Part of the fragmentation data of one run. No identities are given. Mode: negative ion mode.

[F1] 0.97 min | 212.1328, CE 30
m/z (Th) = 212.134, 156.011, 148.111, 146.096, 141.000, 136.042, 134.026, 92.049
Relative intensity = 7, 24, 100, 51, 34, 27, 5, 32

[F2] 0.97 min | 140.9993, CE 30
m/z (Th) = 98.421, 81.210, 74.743
Relative intensity = 100, 94, 92

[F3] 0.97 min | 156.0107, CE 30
m/z (Th) = 156.011, 128.899, 110.858, 92.049, 79.979, 78.972
Relative intensity = 100, 1, 1, 45, 2, 2

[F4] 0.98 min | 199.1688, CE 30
m/z (Th) = 199.169, 199.134, 199.062, 199.006, 198.953
Relative intensity = 100, 2, 1, 1, 1

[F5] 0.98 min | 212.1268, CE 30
m/z (Th) = 156.011, 148.111, 146.096, 141.000, 136.042, 134.026, 92.049
Relative intensity = 24, 100, 48, 34, 23, 5, 31

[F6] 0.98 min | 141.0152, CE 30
m/z (Th) = 71.367
Relative intensity = 100

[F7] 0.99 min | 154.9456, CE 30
m/z (Th) = 154.946, 94.049
Relative intensity = 100, 1

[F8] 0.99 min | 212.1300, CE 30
m/z (Th) = 156.011, 148.111, 146.096, 141.000, 136.042, 134.026, 92.049
Relative intensity = 23, 100, 49, 35, 23, 5, 33

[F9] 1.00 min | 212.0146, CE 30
m/z (Th) = 156.011, 148.111, 146.096, 141.000, 136.042, 134.026, 92.049
Relative intensity = 23, 100, 50, 38, 24, 7, 33

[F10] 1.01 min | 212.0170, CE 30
m/z (Th) = 156.011, 148.111, 146.096, 141.000, 136.042, 134.026, 93.033, 92.049
Relative intensity = 20, 100, 50, 32, 24, 5, 5, 32

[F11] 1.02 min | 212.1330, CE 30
m/z (Th) = 156.011, 148.111, 146.096, 141.000, 136.042, 92.049
Relative intensity = 23, 100, 43, 33, 22, 28

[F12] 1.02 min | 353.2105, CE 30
m/z (Th) = 353.211, 270.925, 252.912, 228.198, 203.098, 191.054, 179.034, 177.091, 173.044, 163.111, 144.079, 135.043, 93.032, 88.035
Relative intensity = 100, 6, 2, 2, 2, 55, 10, 26, 11, 21, 2, 7, 2, 2

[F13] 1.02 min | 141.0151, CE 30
m/z (Th) = 141.019, 119.606, 92.642
Relative intensity = 100, 90, 82

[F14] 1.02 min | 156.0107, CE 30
m/z (Th) = 156.011, 137.923, 135.899, 92.049, 89.066, 79.979, 78.972, 75.911
Relative intensity = 100, 1, 1, 51, 1, 4, 1, 1

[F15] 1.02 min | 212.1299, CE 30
m/z (Th) = 156.011, 148.111, 146.096, 141.000, 136.042, 134.027, 92.049
Relative intensity = 23, 100, 47, 35, 25, 6, 31

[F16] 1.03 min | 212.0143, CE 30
m/z (Th) = 212.012, 156.011, 148.111, 146.096, 141.000, 136.042, 134.026, 92.049
Relative intensity = 7, 23, 100, 48, 30, 22, 6, 29

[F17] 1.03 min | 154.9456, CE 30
m/z (Th) = 154.946, 107.944
Relative intensity = 100, 1

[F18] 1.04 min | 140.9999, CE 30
m/z (Th) = 108.963, 107.979, 104.853, 104.084, 100.946, 99.863, 94.878, 86.045, 83.883, 78.112, 74.009, 72.007
Relative intensity = 96, 91, 99, 88, 90, 91, 98, 100, 91, 100, 83, 80

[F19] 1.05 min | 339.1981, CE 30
m/z (Th) = 339.198, 183.011
Relative intensity = 100, 3

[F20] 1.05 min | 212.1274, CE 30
m/z (Th) = 156.011, 148.111, 146.096, 141.000, 136.042, 134.026, 92.049
Relative intensity = 18, 100, 50, 30, 23, 5, 28

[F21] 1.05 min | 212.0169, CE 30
m/z (Th) = 156.011, 148.111, 146.096, 141.000, 136.042, 134.026, 92.049
Relative intensity = 19, 100, 52, 36, 23, 5, 30

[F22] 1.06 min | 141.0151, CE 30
m/z (Th) = 132.525, 84.841, 79.471, 77.439, 74.176
Relative intensity = 100, 87, 90, 81, 87

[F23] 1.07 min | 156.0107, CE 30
m/z (Th) = 156.011, 120.036, 92.049, 79.979, 78.972
Relative intensity = 100, 1, 45, 2, 2

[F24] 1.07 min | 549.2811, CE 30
m/z (Th) = 220.095, 213.244, 200.849, 75.029
Relative intensity = 50, 48, 100, 46

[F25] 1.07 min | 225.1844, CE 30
m/z (Th) = 225.184, 203.102, 92.938, 76.909
Relative intensity = 100, 1, 1, 1

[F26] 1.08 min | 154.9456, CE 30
m/z (Th) = 154.946, 129.987
Relative intensity = 100, 1

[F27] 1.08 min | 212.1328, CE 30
m/z (Th) = 156.011, 148.111, 146.096, 141.000, 136.042, 134.026, 92.049
Relative intensity = 25, 100, 45, 33, 25, 8, 28

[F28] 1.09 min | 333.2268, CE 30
m/z (Th) = 314.873, 304.197, 303.345, 199.184
Relative intensity = 70, 49, 40, 100

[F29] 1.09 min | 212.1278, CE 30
m/z (Th) = 156.011, 148.111, 146.096, 141.000, 136.042, 134.027, 92.049
Relative intensity = 25, 100, 50, 35, 24, 5, 36

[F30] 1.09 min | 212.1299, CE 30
m/z (Th) = 156.011, 148.111, 146.096, 141.000, 136.042, 92.049
Relative intensity = 26, 100, 47, 33, 24, 32

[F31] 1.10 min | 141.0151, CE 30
m/z (Th) = 141.018, 127.758
Relative intensity = 100, 67

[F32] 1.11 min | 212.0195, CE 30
m/z (Th) = 156.011, 148.111, 146.096, 141.000, 136.042, 134.026, 92.049
Relative intensity = 20, 100, 46, 33, 25, 5, 30

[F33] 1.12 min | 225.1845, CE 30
m/z (Th) = 225.184, 207.174, 201.258
Relative intensity = 100, 1, 1

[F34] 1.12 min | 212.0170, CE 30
m/z (Th) = 156.011, 148.111, 146.096, 141.000, 136.042, 134.026, 92.049
Relative intensity = 23, 100, 45, 28, 26, 6, 28

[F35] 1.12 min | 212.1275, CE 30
m/z (Th) = 156.011, 148.111, 146.096, 141.000, 136.042, 134.027, 92.049
Relative intensity = 22, 100, 50, 32, 24, 5, 32

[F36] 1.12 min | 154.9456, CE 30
m/z (Th) = 154.946, 130.883
Relative intensity = 100, 1

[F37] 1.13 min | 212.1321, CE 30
m/z (Th) = 212.135, 199.186, 156.011, 148.111, 146.096, 141.000, 136.042, 134.026, 92.049
Relative intensity = 8, 5, 24, 100, 58, 36, 26, 5, 35

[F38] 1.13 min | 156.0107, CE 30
m/z (Th) = 156.011, 125.025, 107.079, 104.101, 92.049, 79.979, 78.971
Relative intensity = 100, 1, 1, 1, 48, 2, 2

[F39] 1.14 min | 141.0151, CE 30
m/z (Th) = 141.019, 125.220, 113.331
Relative intensity = 100, 47, 54

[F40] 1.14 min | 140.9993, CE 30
m/z (Th) = 93.340, 82.600
Relative intensity = 100, 91

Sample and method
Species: Homo sapiens
MS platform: Thermo Q Exactive Plus Orbitrap
Study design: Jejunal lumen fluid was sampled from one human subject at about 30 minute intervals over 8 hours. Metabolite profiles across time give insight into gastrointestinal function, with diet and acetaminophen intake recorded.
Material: jejunum lumen supernatant
Time: time point 10
Method: CSH, negative mode
Run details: factor: Time point 10
Dataset: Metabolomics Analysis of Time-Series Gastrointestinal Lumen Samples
